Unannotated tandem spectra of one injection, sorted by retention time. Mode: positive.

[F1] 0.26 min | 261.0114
ProductMz|Abundance
80.949|999
82.945|208
158.964|251
200.974|148
203.052|504
204.054|50
259.130|68

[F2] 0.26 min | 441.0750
ProductMz|Abundance
80.948|688
82.945|188
135.003|192
158.964|132
200.974|588
203.053|999
225.034|198
258.933|174
261.010|230
263.009|89

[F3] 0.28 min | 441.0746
ProductMz|Abundance
80.948|602
82.945|211
135.003|152
158.964|93
200.974|339
203.052|999
225.035|200
258.934|136
261.011|265
263.008|98

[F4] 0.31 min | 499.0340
ProductMz|Abundance
142.944|162
157.047|89
200.975|110
203.052|999
204.056|106
319.101|862
320.103|123
320.938|56
335.001|45
497.153|71

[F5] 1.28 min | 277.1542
ProductMz|Abundance
128.050|50
132.044|999
133.045|77
146.059|458
147.063|49
190.085|659
191.090|59
218.081|789
219.077|84
277.154|101

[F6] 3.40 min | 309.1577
ProductMz|Abundance
107.048|78
129.027|399
147.046|74
151.038|359
173.052|266
175.040|325
207.066|227
251.091|999
252.091|209
287.147|81

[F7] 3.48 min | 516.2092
ProductMz|Abundance
129.103|15
135.044|204
148.061|396
149.064|51
160.060|35
202.107|112
203.113|18
220.120|296
221.124|23
516.210|999

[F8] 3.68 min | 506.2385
ProductMz|Abundance
164.109|83
198.113|77
207.065|99
230.139|189
251.092|999
252.093|92
263.177|204
264.183|86
311.194|103
422.263|109

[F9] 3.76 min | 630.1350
ProductMz|Abundance
320.188|154
325.033|284
331.101|999
395.028|191
487.090|116

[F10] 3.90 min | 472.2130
ProductMz|Abundance
107.049|999
108.052|102
154.086|402
155.088|85
260.127|723
261.135|100
292.129|49
364.152|72
366.171|402
367.169|122

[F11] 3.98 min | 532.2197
ProductMz|Abundance
263.092|999
264.093|116
369.057|100
370.055|44
532.218|266

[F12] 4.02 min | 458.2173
ProductMz|Abundance
276.079|55
277.089|91
305.115|67
309.119|83
369.137|249
370.141|79
381.134|999
382.137|317
399.144|380
400.151|88

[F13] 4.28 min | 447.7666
ProductMz|Abundance
133.085|86
144.073|54
177.112|62
287.055|69
313.169|58
333.078|414
445.206|999
446.211|359

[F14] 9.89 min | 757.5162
ProductMz|Abundance
184.073|999
185.075|45
575.502|61
577.523|38
757.520|400

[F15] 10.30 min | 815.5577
ProductMz|Abundance
124.999|42
184.073|596
186.124|52
675.622|39
815.560|999

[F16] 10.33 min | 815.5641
ProductMz|Abundance
184.073|702
185.076|73
447.293|44
675.633|38
815.560|999

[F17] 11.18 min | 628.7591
ProductMz|Abundance
626.403|61
628.758|999

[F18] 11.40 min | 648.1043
ProductMz|Abundance
647.434|103
647.750|150
648.105|999
648.439|723

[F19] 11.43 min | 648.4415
ProductMz|Abundance
389.251|47
447.288|45
467.304|54
632.086|64
648.439|999

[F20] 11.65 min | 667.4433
ProductMz|Abundance
666.770|484
667.104|686
667.449|999
667.790|846

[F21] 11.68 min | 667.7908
ProductMz|Abundance
394.243|49
525.346|49
651.761|60
652.106|55
667.787|999

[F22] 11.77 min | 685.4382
ProductMz|Abundance
683.439|34
685.435|999

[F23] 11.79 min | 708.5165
ProductMz|Abundance
495.265|446
496.269|189
551.332|673
552.333|318
553.334|102
607.391|987
608.397|352
663.456|999
664.457|460
665.462|150

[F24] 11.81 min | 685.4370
ProductMz|Abundance
685.436|999

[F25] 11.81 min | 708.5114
ProductMz|Abundance
439.206|145
495.268|745
496.274|244
551.328|999
552.333|397
553.337|82
607.394|958
608.394|419
663.454|962
664.459|458

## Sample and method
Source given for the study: food metagenome
Mass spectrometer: maXis
Method: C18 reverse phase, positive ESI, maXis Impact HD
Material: food
Extract: ethanol-water
Project: GFOP - Food - Plate1-26;28
MassIVE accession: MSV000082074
